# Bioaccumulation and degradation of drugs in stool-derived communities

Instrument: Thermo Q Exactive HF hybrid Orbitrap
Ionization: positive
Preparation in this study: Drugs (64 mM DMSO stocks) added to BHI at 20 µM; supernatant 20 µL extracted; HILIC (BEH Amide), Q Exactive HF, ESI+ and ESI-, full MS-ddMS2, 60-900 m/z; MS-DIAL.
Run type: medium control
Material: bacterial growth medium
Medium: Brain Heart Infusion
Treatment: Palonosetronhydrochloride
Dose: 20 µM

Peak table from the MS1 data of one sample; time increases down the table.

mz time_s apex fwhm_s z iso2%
144.0655 79 5.3e5 8 - -
121.0650 79 3.5e5 9 - -
343.2061 79 7.2e5 13 - -
218.1539 79 4.8e5 39 - -
218.9037 79 3.7e5 7 - -
268.1448 79 3.4e5 5 - -
241.1546 80 1.3e6 10 - -
316.1865 80 1.2e6 23 - -
132.0656 80 8.4e5 5 - -
159.0917 80 6.8e5 6 - -
168.0478 80 5.4e5 7 - -
167.0638 80 4.6e5 5 - -
338.1693 80 4.5e5 6 - -
224.0917 80 7.6e5 8 - -
216.9058 80 4.7e5 7 - -
108.0810 80 3.4e5 9 - -
164.1071 81 3.5e5 11 - -
169.1336 81 9.3e5 7 - -
180.0880 81 4.0e5 5 - -
297.2947 82 2.2e6 4 - -
201.1233 82 1.1e6 11 - -
136.0618 82 8.3e5 6 - -
252.1090 82 3.3e6 7 - -
201.1022 82 1.9e6 9 - -
295.7665 82 1.4e6 9 - -
125.1075 82 8.6e5 7 - -
197.0921 82 7.9e5 7 - -
298.6463 82 5.7e5 5 - -
295.7561 82 5.2e5 4 - -
297.1426 82 4.6e5 5 - -
257.1127 82 4.0e5 8 - -
298.1679 82 3.6e5 5 - -
195.1573 82 3.3e5 11 - -
222.0875 82 3.3e5 5 - -
251.1027 82 7.2e5 6 - -
397.2449 82 6.4e5 7 - -
374.1737 82 4.2e5 10 - -
253.1908 82 4.1e5 16 - -
299.6480 82 3.5e5 3 - -
161.0921 83 2.3e6 5 - -
507.1175 83 5.6e5 4 - -
249.0843 83 5.3e5 5 - -
115.0868 83 6.9e5 5 - -
245.1284 83 3.6e5 5 - -
246.1125 84 7.1e5 11 - -
263.1030 84 4.9e5 5 - -
235.0883 84 4.2e5 10 - -
273.1593 84 5.0e5 17 - -
390.2020 84 4.4e5 13 - -
74.5489 84 2.5e6 12 - -
74.5503 84 1.7e6 12 - -
198.0949 84 4.0e5 6 - -
296.1879 85 7.6e5 5 - -
217.1185 85 4.6e5 8 - -
234.0850 85 3.9e6 9 - -
228.1060 85 2.7e6 5 - -
316.1297 85 1.6e6 6 - -
322.0488 85 1.4e6 6 - -
195.0765 86 3.3e6 9 1 -
492.1177 86 1.2e6 4 - -
296.7616 86 3.7e5 9 - -
723.4446 86 3.6e5 3 - -
213.1063 86 4.8e6 9 1 -
74.0969 86 4.8e6 4 - -
593.3853 86 3.7e6 5 1 -
297.2273 86 2.7e6 4 - -
297.1705 86 2.3e6 13 - -
193.1336 86 9.8e5 12 - -
107.0706 86 8.9e5 55 - -
298.1049 86 7.9e5 9 - -
150.0915 86 7.7e5 17 - -
142.0976 86 5.2e5 8 - -
298.6360 87 1.4e6 8 - -
127.0616 87 6.9e5 8 - -
430.2662 87 5.2e5 10 - -
250.0590 87 4.6e5 9 - -
128.0456 87 4.2e5 4 - -
60.0450 88 3.5e6 10 - -
297.2327 88 1.2e6 2 - -
541.2840 88 5.4e5 5 - -
128.0820 88 2.4e6 8 - -
480.2530 88 1.3e6 5 - -
225.1597 88 1.3e6 11 - -
312.0284 88 1.2e6 6 - -
213.1003 88 6.0e5 7 - -
445.1807 88 4.5e5 3 - -
177.1023 88 4.3e5 7 - -
299.0320 88 4.1e5 8 - -
159.0846 88 1.6e6 8 - -
110.0352 88 8.9e5 6 - -
307.1503 88 5.3e5 7 - -
240.0845 88 5.2e5 5 - -
435.2218 89 1.2e6 7 - -
222.0875 89 3.7e5 5 - -
215.1024 90 1.3e6 15 - -
200.0919 90 1.3e6 10 - -
248.1023 90 1.1e6 10 - -
395.1597 90 4.9e5 3 - -
212.0916 90 3.7e5 7 - -
244.1180 90 3.6e5 5 - -
218.1024 90 3.5e6 5 - -
206.0458 90 2.2e6 7 - -
312.1346 90 1.9e6 8 - -
72.0813 90 1.7e6 3 - -
413.2396 90 1.4e6 10 - -
267.0776 90 1.3e6 9 - -
127.0392 90 9.3e5 7 - -
222.0199 90 8.1e5 8 - -
218.0847 90 8.1e5 7 - -
338.3418 90 4.5e5 12 - -
104.1073 91 2.9e6 4 - -
178.0976 91 1.4e6 8 - -
198.0875 91 6.9e5 7 - -
186.0762 91 6.1e5 5 - -
144.0656 91 4.5e5 9 - -
61.0402 91 1.7e6 17 - -
181.0609 91 1.0e6 7 1 -
572.3078 92 5.8e5 9 - -
130.0864 92 4.0e6 9 - -
104.1073 92 3.4e6 4 1 -
154.0864 92 2.8e6 8 - -
118.1229 92 1.8e6 8 - -
142.1228 92 1.1e6 9 1 -
229.1224 92 8.3e5 5 - -
287.1635 93 5.8e5 4 - -
558.2924 93 3.8e5 9 - -
190.1075 93 1.1e6 7 - -
537.5359 93 3.5e5 9 - -
154.0976 93 1.8e6 6 1 -
130.1228 93 1.0e6 7 - -
125.0905 93 8.9e5 10 - -
120.0657 93 7.2e5 13 - -
426.1908 93 6.9e5 5 - -
134.0966 93 4.9e5 7 - -
61.2733 93 3.6e5 7 - -
267.1454 94 3.0e6 8 1 -
121.0763 94 2.0e6 5 1 -
290.1536 94 2.0e6 6 - -
194.1541 94 2.0e6 116 - -
145.0762 94 1.6e6 5 - -
98.0968 94 1.4e6 7 - -
181.0972 94 1.4e6 6 - -
332.2005 94 1.2e6 4 1 -
366.1850 94 9.1e5 4 1 -
89.1158 94 7.6e5 9 - -
202.1227 94 6.7e5 93 - -
305.1532 94 6.0e5 3 - -
202.1803 94 3.8e5 17 - -
235.1078 94 3.5e5 4 - -
138.0915 94 9.4e5 7 - -
225.1234 94 7.8e5 11 - -
172.0969 94 5.1e5 20 - -
71.0861 94 4.9e5 5 - -
316.1497 94 4.3e5 9 - -
151.1231 94 4.0e5 9 - -
323.1241 94 3.6e5 6 - -
76.0398 94 3.4e5 12 - -
191.0486 95 2.9e6 6 - -
230.0482 95 9.3e5 7 - -
273.1237 95 4.4e5 5 - -
263.1500 95 3.9e5 19 - -
101.1077 95 1.2e6 6 - -
92.0373 95 4.5e5 21 - -
328.9156 95 3.3e5 15 - -
237.1598 95 1.9e6 6 1 -
380.1500 95 1.4e6 4 1 -
144.1020 95 1.0e6 10 - -
148.0969 96 3.4e6 9 1 -
295.1808 96 1.0e6 5 - -
228.1343 96 6.0e5 8 - -
158.1540 96 5.8e5 17 - -
361.1734 96 5.7e5 4 - -
204.0868 96 4.4e5 9 - -
224.9958 96 4.0e5 10 - -
256.1181 96 3.4e5 10 - -
94.0655 96 4.6e6 5 1 -
141.1023 96 2.6e6 7 - -
211.1078 96 2.1e6 3 1 -
257.1284 96 9.7e5 7 - -
259.1441 96 8.8e5 11 - -
623.3403 96 7.4e5 7 1 -
88.0761 96 7.0e5 12 - -
248.1129 96 5.4e5 9 - -
169.0973 96 3.4e5 13 - -
215.9954 96 3.4e5 5 - -
417.0955 97 6.8e5 4 - -
350.1690 97 4.7e5 5 - -
423.1319 97 4.5e5 3 - -
139.9633 97 3.4e5 9 - -
277.0133 97 9.7e5 5 - -
449.2758 97 3.8e5 4 - -
250.1286 97 3.7e5 8 - -
244.1309 97 3.6e5 6 - -
463.2414 98 2.1e6 4 1 -
140.0819 98 1.8e6 6 - -
195.1493 98 1.5e6 8 1 -
230.1024 98 1.4e6 15 - -
232.1445 98 1.1e6 6 - -
439.2551 98 7.4e5 4 - -
235.9866 98 7.2e5 5 - -
